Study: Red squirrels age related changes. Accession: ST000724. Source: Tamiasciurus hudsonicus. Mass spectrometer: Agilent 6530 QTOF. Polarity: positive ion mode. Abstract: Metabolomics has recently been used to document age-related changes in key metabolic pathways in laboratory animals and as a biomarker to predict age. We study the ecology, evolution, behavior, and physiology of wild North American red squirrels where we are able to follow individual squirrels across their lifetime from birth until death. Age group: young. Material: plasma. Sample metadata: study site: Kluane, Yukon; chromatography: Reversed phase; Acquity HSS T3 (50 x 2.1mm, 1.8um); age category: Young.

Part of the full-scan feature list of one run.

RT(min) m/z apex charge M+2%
7.33 128.107 1.2e4 - -
7.33 156.102 8.1e3 - -
7.34 132.102 8.9e3 1 -
7.34 127.044 2.8e3 - -
7.34 426.207 1.0e4 1 10
7.35 239.093 3.4e3 - -
7.36 209.115 4.2e3 1 -
7.39 223.096 3.9e3 - -
7.39 167.014 2.9e3 - -
7.40 116.031 3.1e3 - -
7.44 215.126 8.0e3 - -
7.44 287.160 2.9e3 - -
7.49 257.130 3.8e3 - -
7.54 211.131 8.1e3 1 -
7.54 153.127 3.9e3 1 -
7.55 283.134 1.4e4 1 -
7.55 228.064 9.1e3 - -
7.55 311.130 4.9e3 - -
7.56 206.082 1.4e4 - -
7.56 329.140 9.4e3 - -
7.56 159.000 3.4e3 - -
7.58 142.966 3.2e3 - -
7.59 215.126 3.8e3 - -
7.59 223.094 4.0e3 - -
7.61 186.113 5.7e3 - -
7.61 208.096 3.7e3 - -
7.64 249.113 2.9e3 - -
7.64 249.110 3.0e3 - -
7.67 167.071 4.2e3 - -
7.74 377.147 1.5e4 1 -
7.77 126.979 4.2e3 - -
7.79 181.085 4.8e3 - -
7.80 147.058 1.4e4 - -
7.81 146.063 4.1e3 - -
7.86 209.108 6.7e3 - -
7.87 170.117 7.8e3 - -
7.87 188.128 4.4e3 1 -
7.87 123.526 2.9e3 - -
7.88 210.110 1.2e4 1 -
7.88 166.086 9.4e3 - -
7.88 162.092 7.2e3 - -
7.88 190.086 5.0e3 1 -
7.88 120.081 4.0e3 - -
7.89 239.090 1.1e4 1 -
7.91 187.096 7.0e3 - -
7.91 199.097 3.4e3 - -
7.91 157.086 3.3e3 - -
7.92 197.080 7.7e3 - -
7.94 360.105 3.7e3 - -
7.94 338.123 5.0e3 1 -
7.99 319.077 1.3e4 1 -
8.00 314.122 3.7e3 1 -
8.02 308.151 2.8e3 - -
8.04 251.126 2.9e3 - -
8.04 164.069 3.5e3 - -
8.06 388.253 9.9e3 1 -
8.06 371.226 8.1e3 1 -
8.06 158.997 3.1e3 - -
8.08 128.105 4.8e3 - -
8.09 205.095 3.7e3 - -
8.09 229.097 4.6e3 - -
8.09 194.116 2.8e3 - -
8.10 143.032 4.0e3 - -
8.11 267.158 5.0e3 - -
8.12 267.156 4.8e3 - -
8.12 367.140 3.2e3 1 -
8.14 195.113 5.1e3 - -
8.21 158.004 4.3e3 - -
8.24 126.978 4.1e3 - -
8.29 253.097 4.0e3 - -
8.30 275.081 2.9e3 - -
8.32 327.107 3.6e3 - -
8.34 287.113 3.6e3 - -
8.36 185.115 1.6e4 1 -
8.36 344.207 9.0e3 1 -
8.39 225.112 3.5e3 - -
8.39 599.195 4.4e3 1 13
8.39 226.106 3.0e3 - -
8.40 204.123 3.5e3 - -
8.45 238.107 4.5e3 - -
8.45 260.090 3.3e3 - -
8.46 157.086 1.3e4 - -
8.46 175.096 4.4e3 - -
8.47 267.157 7.7e3 1 -
8.47 213.039 3.5e3 1 -
8.50 190.050 1.4e4 - -
8.51 167.142 3.3e3 - -
8.58 176.071 1.2e4 - -
8.60 198.054 3.0e3 - -
8.60 269.171 7.6e3 - -
8.62 773.232 4.3e3 - -
8.63 234.079 9.6e3 - -
8.65 737.257 4.2e3 1 38
8.65 367.136 3.2e3 - -
8.65 385.107 9.1e3 1 -
8.65 271.082 7.9e3 - -
8.65 203.079 5.3e3 - -
8.65 747.211 5.1e3 1 25
8.65 675.279 3.7e3 1 16
8.66 299.165 1.2e4 1 -
8.66 301.145 7.6e3 1 10
8.66 297.148 7.5e3 1 -
8.66 386.636 7.4e3 2 -
8.66 347.150 7.1e3 1 -
8.66 885.333 6.1e3 2 -
8.66 237.128 5.0e3 1 -
8.66 720.251 3.2e3 2 -
8.67 221.132 4.6e3 - -
8.67 447.075 3.4e3 1 -
8.69 431.104 5.0e3 1 -
8.70 212.085 4.3e3 - -
8.70 213.566 3.8e3 - -
8.70 427.091 7.0e3 1 44
8.72 269.139 1.1e4 1 -
8.72 211.096 5.5e3 - -
8.73 225.111 4.2e3 - -
8.74 213.111 2.8e3 - -
8.75 574.206 3.4e3 1 -
8.76 228.064 1.2e4 - -
8.77 206.082 9.0e3 - -
8.77 131.050 7.8e3 1 -
8.79 313.109 1.0e4 1 -
8.80 335.091 9.5e3 - -
8.80 185.116 4.0e3 - -
8.85 289.118 2.8e3 - -
8.86 432.281 1.2e4 1 5
8.86 415.256 8.8e3 1 -
8.88 241.106 4.8e3 - -
8.91 269.173 6.6e3 1 -
8.91 238.108 5.6e3 - -
8.91 126.979 3.9e3 - -
8.91 260.090 3.2e3 - -
9.02 828.084 3.7e3 3 -
9.05 143.107 7.7e3 1 -
9.05 97.102 3.1e3 - -
9.06 183.100 1.0e4 - -
9.06 125.096 6.6e3 - -
9.06 235.087 6.0e3 2 -
9.06 388.233 3.0e3 1 -
9.06 205.569 3.0e3 - -
9.07 366.192 1.8e4 1 -
9.07 719.305 8.1e3 1 17
9.07 235.089 6.2e3 2 -
9.07 183.574 3.2e3 - -
9.07 345.170 2.9e3 - -
9.07 429.111 2.9e3 - -
9.08 241.158 8.8e3 1 -
9.08 349.166 4.6e3 - -
9.11 142.966 3.6e3 - -
9.17 192.067 2.9e3 - -
9.19 217.155 2.8e3 - -
9.25 220.065 2.9e3 - -
9.32 197.081 2.8e3 - -
9.37 193.085 4.9e3 - -
9.39 194.117 2.8e3 - -
9.44 427.196 2.9e3 1 -
9.45 311.081 4.7e3 - -
9.50 239.128 4.2e3 - -
9.52 181.087 4.4e3 - -
9.53 225.113 2.9e3 - -
9.55 209.116 6.6e3 - -
9.58 476.308 1.2e4 1 5
9.58 459.281 9.1e3 1 5
9.60 181.085 4.3e3 - -
9.60 141.091 3.2e3 - -
9.61 167.014 3.8e3 - -
9.61 184.992 2.8e3 - -
9.63 237.111 4.6e3 - -
9.70 174.149 3.8e3 - -
9.73 745.348 1.0e4 2 -
9.76 232.095 1.2e4 1 -
9.77 254.077 8.8e3 - -
9.79 203.065 9.0e3 1 -
9.79 215.137 5.0e3 1 -
9.80 253.115 3.8e3 - -
9.82 269.145 5.2e3 - -
9.85 166.086 3.4e3 - -
9.87 335.183 9.0e3 1 -
9.92 195.100 5.8e3 - -
9.94 210.111 4.4e3 - -
10.03 501.173 4.6e3 1 10
10.03 267.140 4.5e3 1 -
10.04 285.148 3.9e3 1 -
10.05 186.149 9.1e3 1 -
10.05 355.173 6.7e3 - -
10.08 199.130 1.2e4 1 -
10.09 831.695 5.4e3 3 -
10.10 313.198 4.7e3 1 -
10.21 520.335 1.0e4 1 -
10.21 503.307 7.2e3 1 -
10.22 520.332 1.0e4 1 -
10.23 101.096 2.8e3 - -
10.24 107.071 1.3e4 1 -
10.24 89.060 7.5e3 - -
10.27 308.154 4.4e3 1 11
10.28 203.110 9.1e3 1 -
10.28 175.097 7.5e3 1 -
10.28 143.071 6.9e3 - -
10.32 244.096 3.2e3 - -
10.34 401.122 5.6e3 1 -
